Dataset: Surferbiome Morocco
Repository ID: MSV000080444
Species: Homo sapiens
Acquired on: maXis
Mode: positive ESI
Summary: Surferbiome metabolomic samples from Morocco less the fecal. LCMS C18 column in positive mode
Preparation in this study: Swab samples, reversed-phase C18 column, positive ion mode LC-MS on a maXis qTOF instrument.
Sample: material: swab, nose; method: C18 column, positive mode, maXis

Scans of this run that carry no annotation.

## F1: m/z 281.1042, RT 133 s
119.0858 (405) 179.0013 (410) 183.0624 (489) 185.0830 (489) 192.0530 (415) 192.0763 (526) 205.0485 (468) 211.0583 (405) 228.0719 (441) 235.0913 (999) 247.2368 (500) 259.0688 (399) 261.0348 (457) 261.1364 (447) 263.0448 (489) 263.0939 (831) 263.2544 (663) 264.1292 (531) 265.1397 (463) 268.0719 (873) 279.1926 (415) 281.1040 (436)

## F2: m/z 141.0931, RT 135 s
81.0687 (154) 95.0893 (386) 95.8669 (159) 97.0304 (156) 97.0666 (185) 97.9706 (128) 112.9559 (102) 123.0816 (665) 124.0832 (91) 125.0229 (130) 141.0943 (999)

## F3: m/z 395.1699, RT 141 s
109.1061 (70) 115.0786 (69) 131.9317 (63) 149.0635 (113) 150.0968 (64) 188.0792 (67) 193.0848 (105) 203.0721 (71) 209.0809 (999) 209.1174 (151) 210.0833 (351) 211.1005 (163) 223.0978 (73) 228.0840 (61) 233.0767 (78) 239.0538 (72) 243.1250 (86) 257.1140 (65) 278.2141 (78) 291.1058 (78) 341.1796 (65) 393.2111 (655)

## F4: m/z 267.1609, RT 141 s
77.0641 (225) 109.0658 (362) 125.0650 (199) 136.1364 (242) 139.0821 (213) 145.1069 (190) 151.0750 (204) 153.0557 (187) 153.0921 (318) 182.0622 (190) 185.0950 (202) 191.1096 (281) 197.1779 (207) 203.0749 (237) 213.1258 (295) 217.0964 (190) 231.0961 (266) 231.1429 (242) 249.1174 (526) 249.1531 (202) 249.2235 (193) 267.1608 (999)

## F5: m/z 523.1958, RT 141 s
127.0383 (54) 145.0509 (73) 181.0498 (60) 192.0971 (51) 209.0823 (48) 209.1534 (59) 211.1363 (50) 227.1651 (79) 245.1438 (52) 265.1425 (67) 279.1231 (55) 281.1360 (215) 283.1143 (58) 283.1485 (64) 315.0920 (48) 325.1590 (53) 329.0907 (56) 336.2526 (63) 337.1088 (999) 338.1129 (192) 339.1008 (70) 339.1416 (79)

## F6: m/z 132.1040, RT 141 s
86.0983 (999) 87.1013 (146) 113.0616 (98) 114.0551 (140) 132.1053 (573)

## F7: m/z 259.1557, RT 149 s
105.0722 (318) 127.0750 (649) 137.0635 (313) 137.0949 (341) 139.0808 (481) 143.1060 (500) 153.0959 (462) 171.0854 (313) 177.1301 (313) 181.1218 (779) 204.0791 (331) 205.1253 (318) 207.1049 (621) 207.1367 (476) 223.0959 (476) 223.1346 (742) 223.1752 (360) 224.1406 (373) 225.1470 (364) 241.1483 (471) 242.1838 (308) 243.1260 (999)

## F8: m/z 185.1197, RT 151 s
97.0649 (297) 109.0418 (285) 120.9960 (254) 121.1010 (246) 121.1250 (226) 123.0469 (242) 123.1161 (408) 140.1222 (297) 143.9602 (262) 149.0952 (380) 150.0969 (214) 156.0709 (206) 162.0527 (254) 166.0962 (206) 167.0727 (226) 167.1098 (432) 167.1431 (222) 169.0882 (357) 169.1253 (258) 174.0520 (238) 182.0731 (297) 185.1221 (999)

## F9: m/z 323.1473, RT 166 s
113.0659 (97) 117.0898 (129) 123.0821 (154) 125.0614 (93) 125.0987 (93) 155.1138 (94) 161.1354 (92) 166.0782 (95) 173.1170 (133) 190.0798 (97) 228.1141 (99) 244.0715 (93) 248.1349 (89) 263.1632 (103) 287.1630 (113) 290.0962 (90) 304.1892 (134) 305.1385 (162) 305.1767 (151) 307.1549 (120) 321.1282 (124) 323.1483 (999)

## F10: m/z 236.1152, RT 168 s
84.0148 (99) 109.1028 (155) 123.0468 (143) 131.0904 (174) 134.1005 (123) 153.0949 (102) 155.1121 (128) 158.0563 (105) 159.0667 (999) 160.0708 (155) 173.1197 (353) 184.0632 (104) 195.1091 (125) 197.0131 (123) 199.1169 (110) 201.1143 (233) 207.1009 (104) 215.0653 (100) 218.1304 (163) 218.1524 (239) 219.1052 (376) 226.0529 (102)

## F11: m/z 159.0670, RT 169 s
81.0692 (96) 95.0865 (217) 96.0908 (118) 97.0323 (86) 97.0676 (161) 99.0434 (110) 99.0809 (190) 113.0968 (276) 115.0487 (90) 116.9886 (110) 117.0660 (125) 123.0838 (227) 130.9607 (114) 138.0495 (125) 141.0920 (272) 141.1168 (108) 148.0554 (131) 149.9774 (59) 155.0541 (78) 156.0558 (76) 157.0183 (78) 159.0680 (999)

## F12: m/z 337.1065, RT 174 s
101.0602 (112) 110.0758 (73) 133.0277 (68) 134.1489 (90) 151.1005 (76) 169.0396 (69) 169.0582 (69) 175.1103 (71) 191.1092 (71) 196.1185 (69) 204.0704 (69) 235.1388 (96) 238.1111 (69) 243.1266 (87) 261.1331 (70) 265.1737 (92) 299.0793 (70) 301.1675 (106) 318.1698 (133) 321.1143 (78) 335.1958 (119) 337.1059 (999)

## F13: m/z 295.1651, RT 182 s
91.0550 (52) 97.0657 (74) 121.0425 (130) 135.1155 (49) 139.0534 (218) 149.0999 (51) 153.0938 (84) 177.0664 (56) 195.0661 (49) 197.1346 (53) 199.1508 (78) 222.1056 (54) 225.0917 (73) 231.1384 (86) 235.1694 (53) 263.0739 (51) 277.1687 (89) 279.1353 (68) 279.1436 (72) 285.1570 (52) 293.1384 (122) 295.1666 (999)

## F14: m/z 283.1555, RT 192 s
95.0503 (416) 95.0859 (321) 99.0468 (538) 109.0665 (339) 111.0806 (380) 112.0899 (330) 138.0659 (348) 155.1091 (380) 160.1273 (384) 170.1400 (416) 183.0999 (565) 192.1521 (330) 229.1551 (398) 247.2479 (461) 249.1296 (344) 253.0853 (497) 260.1669 (366) 265.1479 (407) 265.1813 (466) 265.2545 (384) 267.1659 (344) 283.1535 (999)

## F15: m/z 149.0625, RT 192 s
105.0357 (221) 106.0394 (22) 149.0630 (999)

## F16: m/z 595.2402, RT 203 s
132.1121 (144) 151.0415 (904) 159.1173 (207) 169.0555 (291) 184.0777 (203) 193.0891 (149) 231.1504 (140) 233.0836 (170) 265.1436 (999) 283.1531 (244) 290.1450 (145) 295.0838 (154) 311.1136 (151) 313.0935 (524) 314.0935 (145) 337.1065 (219) 339.1859 (138) 351.1849 (175) 365.1562 (189) 375.8044 (138) 418.2558 (137) 576.3177 (179)

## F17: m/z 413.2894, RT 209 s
87.0538 (580) 97.0676 (712) 109.0686 (505) 159.1177 (522) 169.0863 (597) 189.1267 (678) 193.1289 (666) 209.1241 (827) 209.1583 (574) 211.0965 (620) 225.1172 (706) 253.1401 (557) 295.2253 (718) 361.2006 (545) 375.2566 (999) 377.2712 (821) 381.1917 (488) 394.2618 (539) 395.2697 (649) 397.2589 (580) 411.2008 (517) 411.2361 (947)

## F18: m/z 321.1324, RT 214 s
111.0925 (45) 112.0850 (49) 135.0876 (48) 141.0896 (55) 143.1056 (44) 157.0931 (74) 167.0890 (45) 171.1026 (45) 181.0898 (44) 185.0657 (55) 191.0735 (52) 195.0676 (44) 202.1269 (56) 212.1166 (49) 214.1073 (44) 218.0639 (45) 225.1035 (47) 235.0809 (48) 237.1090 (46) 288.1624 (47) 293.0967 (47) 321.1322 (999)

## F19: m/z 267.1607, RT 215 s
99.0468 (463) 101.0622 (304) 105.0701 (336) 125.0607 (381) 151.0726 (309) 155.1091 (327) 162.1032 (372) 165.0959 (486) 167.1089 (309) 175.1498 (295) 183.1008 (595) 189.1358 (445) 191.1072 (572) 205.1595 (381) 209.1177 (295) 248.1420 (350) 249.1512 (618) 249.1839 (345) 250.2159 (572) 254.0694 (340) 257.1172 (327) 267.1581 (999)

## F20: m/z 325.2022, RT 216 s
107.0507 (671) 127.1131 (588) 128.8447 (453) 145.1049 (510) 149.0620 (619) 151.1214 (578) 153.1147 (437) 161.0958 (432) 163.1142 (442) 183.1053 (593) 205.1272 (442) 233.1612 (468) 237.1520 (427) 289.1843 (489) 291.1974 (708) 307.1780 (681) 307.1937 (494) 307.2343 (661) 309.2107 (520) 323.1416 (999) 323.1931 (432) 325.1999 (884)

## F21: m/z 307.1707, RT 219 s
102.0900 (393) 107.0538 (584) 107.0872 (415) 114.0424 (393) 121.0636 (528) 123.0791 (589) 131.0495 (595) 133.0640 (376) 133.1125 (399) 137.0625 (595) 139.1120 (410) 173.1048 (533) 185.0787 (376) 204.0533 (460) 213.1282 (517) 223.0205 (387) 227.0583 (382) 273.1851 (427) 287.2385 (393) 291.1261 (382) 305.1258 (387) 307.1722 (999)

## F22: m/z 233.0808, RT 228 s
104.8725 (89) 107.0859 (78) 124.9861 (109) 135.0784 (85) 153.0286 (96) 160.0620 (79) 176.0542 (105) 178.0742 (119) 188.1010 (107) 194.0887 (82) 200.1422 (89) 200.8290 (85) 202.1156 (114) 207.1632 (95) 210.0948 (100) 212.0876 (95) 215.1274 (89) 217.0934 (89) 217.1608 (78) 221.0892 (100) 229.1058 (78) 233.0801 (999)

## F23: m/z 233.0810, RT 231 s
95.0492 (78) 95.0919 (64) 131.0929 (75) 133.1024 (65) 143.0600 (102) 149.0951 (65) 151.1117 (65) 161.1051 (62) 162.1134 (72) 166.0424 (76) 174.1280 (62) 179.0188 (80) 180.0802 (63) 187.0394 (67) 189.1277 (75) 197.1513 (67) 198.0946 (78) 200.0833 (77) 211.0556 (93) 214.0843 (98) 231.1077 (71) 233.0810 (999)

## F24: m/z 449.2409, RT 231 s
107.0895 (257) 123.0839 (182) 125.0992 (421) 127.0750 (189) 139.0757 (239) 151.0770 (291) 159.1036 (184) 171.1045 (610) 227.1284 (999) 232.1339 (182) 241.1071 (246) 245.1384 (516) 246.1432 (250) 261.1380 (257) 261.1727 (217) 411.2057 (252) 412.2766 (423) 413.2265 (322) 416.2498 (187) 429.2158 (314) 431.2242 (974) 447.2373 (317)

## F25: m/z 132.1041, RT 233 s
77.0729 (193) 86.0982 (999) 113.9640 (183) 117.1221 (20) 132.1049 (626)

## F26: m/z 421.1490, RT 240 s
97.1032 (168) 125.0599 (148) 151.1141 (90) 155.1056 (132) 166.8630 (98) 167.1060 (92) 193.1234 (107) 205.0876 (102) 211.1363 (86) 228.1290 (92) 229.1445 (236) 247.0931 (86) 261.1067 (180) 306.0995 (95) 306.1685 (124) 336.1931 (89) 367.2462 (144) 385.2296 (123) 387.2062 (130) 405.2755 (87) 419.2388 (538) 421.1479 (999)

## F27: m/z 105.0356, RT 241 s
95.0221 (93) 105.0349 (999)

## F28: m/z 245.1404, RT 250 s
83.0882 (265) 99.0469 (453) 105.0355 (241) 121.1009 (229) 125.0984 (481) 136.0390 (313) 139.0839 (253) 147.0799 (213) 162.1133 (233) 165.1367 (241) 171.0966 (293) 183.1233 (309) 189.1112 (237) 193.0710 (313) 200.0944 (313) 205.0883 (213) 222.1220 (241) 223.0652 (289) 227.1021 (229) 227.1645 (525) 231.0780 (221) 245.1413 (999)

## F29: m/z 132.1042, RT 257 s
86.0979 (600) 87.0928 (112) 91.0569 (192) 113.9915 (126) 132.1050 (999)

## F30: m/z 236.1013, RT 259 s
83.0882 (180) 95.0880 (202) 97.0598 (168) 107.0930 (199) 117.9453 (188) 125.1009 (163) 139.0371 (154) 157.1084 (152) 163.0512 (191) 177.1312 (194) 181.1273 (149) 189.1171 (182) 191.0411 (368) 209.0554 (225) 215.1209 (191) 217.1743 (168) 219.1368 (196) 220.1798 (185) 222.1043 (166) 223.0877 (194) 227.0638 (216) 236.1008 (999)

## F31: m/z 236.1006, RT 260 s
81.0711 (280) 111.0848 (251) 122.1071 (304) 135.1178 (296) 144.1176 (341) 160.0596 (317) 163.0736 (234) 171.1322 (312) 175.1104 (259) 189.1003 (333) 194.1553 (238) 195.0649 (238) 195.1260 (267) 208.1315 (234) 209.0494 (259) 214.0988 (292) 218.1561 (325) 218.1992 (234) 219.1046 (243) 227.0629 (366) 234.0915 (234) 236.1011 (999)

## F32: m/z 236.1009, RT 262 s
97.1028 (230) 97.1165 (101) 99.0855 (103) 107.0518 (110) 107.0888 (116) 117.0940 (94) 125.0976 (114) 135.0830 (103) 139.0791 (97) 157.8339 (111) 163.0917 (95) 165.0303 (103) 171.0358 (132) 171.1112 (142) 175.1470 (101) 206.1686 (92) 207.1015 (111) 211.0408 (95) 227.0621 (246) 227.1241 (107) 231.0838 (92) 236.0999 (999)

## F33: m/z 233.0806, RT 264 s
95.0878 (60) 102.0598 (66) 118.1568 (55) 121.1063 (66) 125.0926 (60) 129.1470 (68) 152.9866 (67) 170.0803 (69) 175.0628 (56) 184.1251 (51) 189.0891 (69) 199.0579 (56) 200.0942 (80) 201.0909 (84) 203.0831 (62) 209.0643 (67) 210.1032 (123) 212.1135 (50) 217.1438 (75) 227.0731 (51) 228.0086 (51) 233.0790 (999)

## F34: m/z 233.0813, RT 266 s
93.0692 (90) 99.0836 (110) 116.0617 (90) 133.1035 (102) 137.1333 (100) 148.8500 (130) 158.0789 (128) 163.0741 (104) 167.1097 (88) 173.1038 (100) 174.1070 (128) 179.0812 (118) 197.0161 (106) 197.1193 (108) 197.1500 (96) 199.1367 (96) 202.0903 (118) 204.0961 (137) 210.0978 (108) 211.1133 (128) 222.1073 (90) 233.0802 (999)

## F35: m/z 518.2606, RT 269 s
95.0529 (192) 95.0889 (222) 117.0747 (240) 121.0680 (218) 143.0892 (355) 157.1022 (263) 163.1175 (220) 183.1160 (259) 201.1296 (674) 203.1297 (192) 230.1780 (189) 262.1562 (205) 269.1765 (205) 276.1659 (205) 381.1907 (290) 441.2131 (999) 442.2203 (342) 481.2881 (272) 501.2740 (226) 503.2560 (240) 516.2845 (235) 516.3162 (240)

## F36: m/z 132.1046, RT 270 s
86.0979 (600) 126.0795 (101) 132.1050 (999)

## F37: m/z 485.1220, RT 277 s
99.0830 (416) 125.0980 (337) 163.0797 (233) 179.1096 (217) 218.1227 (212) 224.0906 (228) 227.1295 (999) 245.1390 (217) 261.1111 (899) 281.1795 (209) 284.1038 (207) 299.1469 (348) 346.0991 (201) 365.2322 (217) 431.2899 (233) 433.2663 (408) 467.2609 (225) 468.3090 (272) 469.2439 (615) 483.2332 (217) 483.2587 (288) 485.1219 (772)

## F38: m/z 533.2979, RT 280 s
93.0698 (425) 111.0435 (441) 125.0981 (543) 147.1158 (507) 163.1091 (429) 171.1022 (789) 189.1083 (453) 193.1271 (418) 203.0888 (488) 213.1164 (464) 227.1271 (999) 231.1273 (457) 241.1585 (406) 261.1039 (457) 369.2331 (851) 387.2396 (664) 501.2780 (418) 515.2919 (824) 530.3599 (457) 531.2546 (496) 531.2938 (862) 531.3469 (664)

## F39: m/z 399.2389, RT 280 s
99.0451 (216) 125.0949 (299) 149.1330 (276) 150.0658 (229) 177.0939 (203) 185.0867 (237) 189.1155 (419) 191.1072 (250) 197.1134 (205) 207.1029 (200) 209.1170 (268) 210.1169 (281) 211.0979 (208) 211.1322 (609) 223.0946 (255) 277.1437 (323) 348.0429 (232) 362.2314 (205) 363.2169 (237) 381.2487 (242) 383.2379 (328) 399.2354 (999)

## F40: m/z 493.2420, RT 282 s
99.0467 (89) 107.0900 (78) 112.0914 (76) 147.1185 (139) 161.0966 (79) 165.0914 (103) 175.1143 (75) 177.1286 (78) 183.1013 (116) 207.0975 (94) 221.1329 (74) 249.1123 (372) 281.1363 (124) 305.1340 (164) 342.2085 (85) 375.2230 (84) 473.2684 (98) 475.2607 (85) 490.2970 (77) 491.2649 (216) 491.3444 (83) 493.2437 (999)

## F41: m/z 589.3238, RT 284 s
95.0483 (220) 139.0795 (200) 153.0945 (203) 167.1096 (196) 169.1017 (248) 185.1341 (279) 189.1158 (202) 213.1144 (287) 227.1445 (999) 245.1453 (264) 287.1675 (401) 288.1698 (189) 387.2392 (264) 415.2259 (189) 527.2526 (362) 553.2987 (413) 555.2822 (341) 556.2846 (226) 571.3148 (368) 587.2936 (273) 587.3105 (184) 589.3169 (380)

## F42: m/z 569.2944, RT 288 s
167.0761 (58) 213.1177 (47) 219.0972 (45) 227.1322 (100) 367.1822 (52) 381.1878 (90) 383.2094 (44) 385.2130 (47) 387.2365 (43) 395.2057 (83) 397.2469 (60) 436.1976 (43) 535.3298 (52) 537.2669 (45) 549.3373 (43) 551.3200 (47) 552.3441 (58) 555.2778 (43) 566.2996 (47) 566.3766 (97) 567.3188 (137) 569.2931 (999)

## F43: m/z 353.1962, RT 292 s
79.0575 (350) 85.0677 (312) 105.0359 (482) 107.0860 (423) 121.1052 (324) 125.0997 (431) 143.0765 (312) 149.0608 (816) 156.0881 (307) 161.1049 (448) 187.1352 (999) 211.0972 (546) 211.1391 (316) 212.0674 (350) 250.1774 (346) 295.1388 (363) 295.2283 (389) 302.1848 (312) 318.2119 (316) 318.8008 (303) 351.2158 (982) 353.2000 (589)

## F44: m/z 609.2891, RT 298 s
95.0925 (79) 105.0740 (76) 131.0903 (88) 171.1042 (218) 181.0882 (91) 183.1219 (101) 191.1475 (87) 294.1369 (80) 337.1127 (88) 337.2317 (78) 387.2352 (95) 421.1862 (103) 422.1838 (130) 424.1970 (88) 573.3484 (213) 589.3464 (76) 593.3563 (76) 607.2628 (99) 607.3083 (102) 607.3419 (137) 607.3943 (100) 609.2886 (999)

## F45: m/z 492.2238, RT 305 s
105.0357 (54) 105.0518 (44) 117.0931 (289) 143.1075 (48) 149.0255 (41) 149.0616 (999) 149.0860 (40) 150.0688 (69) 193.0519 (63) 193.0875 (243) 207.0678 (57) 211.1012 (49) 213.1639 (39) 265.1084 (158) 273.1411 (39) 317.1797 (43) 341.1031 (348) 343.1092 (60) 399.1458 (62) 475.1957 (85) 475.3018 (41) 475.3464 (52)

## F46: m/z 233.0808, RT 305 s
74.9188 (67) 91.0664 (75) 93.0730 (36) 105.0340 (107) 106.0382 (86) 107.9443 (11) 119.0858 (107) 129.0117 (21) 149.1339 (92) 153.0237 (110) 160.0721 (84) 163.0766 (26) 171.0931 (105) 179.1157 (73) 187.0066 (77) 191.1835 (75) 197.0160 (39) 200.0832 (114) 209.0588 (56) 214.1452 (82) 231.0961 (71) 233.0798 (999)

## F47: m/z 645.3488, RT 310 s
143.1075 (448) 149.0603 (402) 157.0917 (417) 171.1050 (562) 179.1077 (387) 193.1227 (432) 209.1179 (390) 213.1199 (612) 227.1288 (999) 228.1346 (410) 395.1856 (394) 401.2177 (961) 439.2293 (467) 453.2464 (479) 455.2264 (398) 459.2283 (406) 459.2573 (517) 581.3366 (406) 609.3259 (968) 611.3344 (425) 613.2742 (390) 627.4282 (394)

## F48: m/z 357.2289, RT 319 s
107.0866 (142) 111.0819 (222) 125.0979 (189) 127.1124 (371) 135.0829 (198) 157.0874 (536) 163.0779 (382) 171.1075 (108) 175.0967 (179) 189.1156 (152) 196.1155 (112) 213.0757 (118) 213.1138 (216) 221.1096 (130) 223.1361 (110) 225.1471 (164) 236.1196 (107) 241.1419 (105) 247.1146 (120) 279.2328 (112) 355.2821 (152) 357.2290 (999)

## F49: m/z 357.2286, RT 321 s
101.9073 (185) 105.0354 (448) 111.0849 (187) 137.1029 (203) 156.1527 (174) 163.0780 (999) 175.1474 (182) 179.0720 (211) 183.1017 (185) 197.1359 (172) 200.1674 (190) 213.1152 (278) 220.2121 (200) 239.1966 (177) 252.1559 (187) 259.1388 (172) 317.1347 (174) 319.2250 (255) 323.2563 (200) 355.1673 (239) 355.2797 (320) 357.2303 (762)

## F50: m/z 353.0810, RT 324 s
85.0274 (138) 91.0513 (145) 98.0711 (172) 99.0790 (140) 108.0931 (147) 109.1012 (279) 121.1009 (156) 125.1031 (143) 141.1047 (154) 146.0980 (140) 179.1025 (154) 191.0682 (181) 207.1690 (140) 217.1475 (149) 221.1198 (143) 237.1521 (140) 279.2328 (219) 305.2510 (156) 318.2192 (140) 334.2570 (145) 337.1928 (158) 353.0793 (999)

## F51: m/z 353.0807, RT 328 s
93.0700 (75) 95.0879 (85) 99.0776 (153) 113.0986 (77) 137.0957 (80) 149.0614 (78) 149.1047 (75) 163.0841 (72) 164.0757 (82) 177.0979 (72) 178.1326 (83) 219.2162 (77) 253.1575 (73) 264.1452 (73) 311.1591 (75) 313.1822 (169) 333.1237 (95) 333.2398 (105) 335.2292 (147) 337.2532 (116) 351.2194 (75) 353.0798 (999)

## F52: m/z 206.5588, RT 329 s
105.0357 (999) 106.0389 (79) 114.9016 (47) 131.0563 (90) 151.9019 (76) 154.1791 (101) 160.9901 (170) 161.0898 (85) 162.8506 (113) 163.0308 (27) 179.0029 (165) 189.1302 (58) 195.0515 (233) 195.0842 (102) 197.0130 (295) 198.0121 (74) 202.9105 (64) 204.0533 (169)

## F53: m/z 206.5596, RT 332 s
84.9613 (102) 96.0946 (117) 105.0361 (999) 106.0365 (221) 122.1201 (110) 124.0853 (136) 148.1231 (83) 160.9930 (197) 162.1562 (88) 164.9680 (102) 175.0050 (86) 177.1257 (93) 179.0028 (316) 187.1152 (109) 189.1231 (104) 189.1629 (98) 195.0507 (361) 197.0149 (324) 198.0104 (102) 199.0075 (90) 201.0063 (93) 204.0606 (212)

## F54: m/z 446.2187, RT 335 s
125.0661 (67) 129.1269 (72) 130.1593 (126) 131.0883 (67) 132.1033 (999) 133.1080 (84) 136.0831 (72) 137.0960 (96) 149.0617 (125) 173.0971 (69) 201.1462 (76) 203.1344 (77) 235.1816 (75) 253.1419 (73) 259.1505 (67) 266.1069 (76) 311.2610 (97) 315.1152 (69) 387.2042 (74) 401.3126 (69) 427.2650 (147) 443.3449 (69)

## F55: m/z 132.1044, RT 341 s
75.0100 (257) 83.8838 (265) 86.0989 (803) 86.1215 (232) 87.1110 (216) 91.0550 (277) 101.9756 (273) 126.9764 (212) 132.1033 (999)

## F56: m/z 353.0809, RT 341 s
95.0886 (198) 115.0445 (120) 125.1328 (133) 136.0830 (155) 143.0790 (120) 145.0570 (153) 165.0933 (107) 168.1107 (125) 194.1091 (153) 196.2466 (142) 219.1456 (125) 243.1653 (157) 263.2371 (170) 295.1785 (122) 305.1293 (120) 308.1997 (123) 323.1888 (110) 335.2219 (200) 351.1215 (999) 351.2052 (191) 351.3034 (125) 353.0784 (618)

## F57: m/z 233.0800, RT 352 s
99.0439 (294) 101.8891 (242) 105.0333 (169) 121.0963 (217) 148.1207 (136) 150.0625 (187) 154.0951 (202) 165.1365 (162) 175.0838 (231) 188.8759 (154) 190.1128 (162) 197.0213 (132) 200.1279 (287) 201.1162 (187) 206.1171 (220) 212.1135 (206) 214.1304 (287) 219.0983 (173) 233.0809 (999)

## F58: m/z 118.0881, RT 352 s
76.0257 (190) 118.0883 (999)

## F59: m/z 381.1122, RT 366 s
95.0879 (118) 99.0802 (126) 105.0313 (89) 133.1148 (125) 141.1310 (118) 175.1470 (94) 179.1102 (112) 179.1395 (99) 189.1302 (99) 207.1395 (150) 211.1535 (99) 227.1960 (89) 256.2285 (90) 295.0431 (90) 298.2032 (99) 337.7657 (112) 341.2271 (99) 344.2190 (99) 359.1373 (112) 361.2237 (102) 365.2700 (90) 381.1123 (999)

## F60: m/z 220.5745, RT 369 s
95.0491 (89) 104.9009 (137) 105.0356 (999) 106.0433 (130) 112.9939 (94) 136.9725 (85) 141.0199 (103) 160.9936 (172) 162.0018 (85) 163.0767 (472) 171.0279 (92) 175.0049 (85) 179.0033 (258) 182.9751 (96) 197.0145 (439) 198.0215 (90) 200.0548 (108) 208.9953 (113) 209.0647 (371) 210.0312 (99) 212.9743 (94) 215.0227 (162)

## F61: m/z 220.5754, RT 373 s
81.0335 (288) 105.0373 (977) 118.9491 (205) 123.0843 (257) 125.0972 (196) 136.0807 (188) 137.1378 (196) 149.1338 (231) 150.1284 (209) 151.0823 (253) 160.9964 (441) 162.0019 (192) 163.0775 (292) 164.9885 (227) 179.0037 (284) 193.9087 (196) 197.0141 (999) 199.0626 (288) 208.9581 (227) 209.0276 (236) 209.0653 (240) 216.1308 (301)

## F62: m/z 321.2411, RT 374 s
97.1021 (154) 105.0332 (78) 111.1194 (140) 125.1326 (76) 137.1377 (91) 138.1303 (91) 143.1074 (80) 150.9355 (87) 151.1016 (118) 175.1469 (151) 220.1322 (75) 221.2219 (76) 245.2256 (132) 263.0411 (81) 263.2358 (191) 264.2457 (80) 269.1047 (93) 281.2523 (154) 282.2494 (99) 304.2391 (74) 305.6812 (78) 321.2432 (999)

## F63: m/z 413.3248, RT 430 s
80.0592 (22) 107.0886 (35) 113.1353 (23) 122.0694 (24) 141.0918 (22) 169.1065 (25) 173.0961 (23) 188.2124 (25) 191.1803 (23) 215.0796 (22) 217.1662 (23) 231.2225 (26) 234.2217 (21) 278.2963 (23) 319.2547 (22) 393.3401 (26) 395.3736 (48) 411.2024 (22) 411.3125 (123) 411.3542 (46) 411.7266 (22) 413.3246 (999)
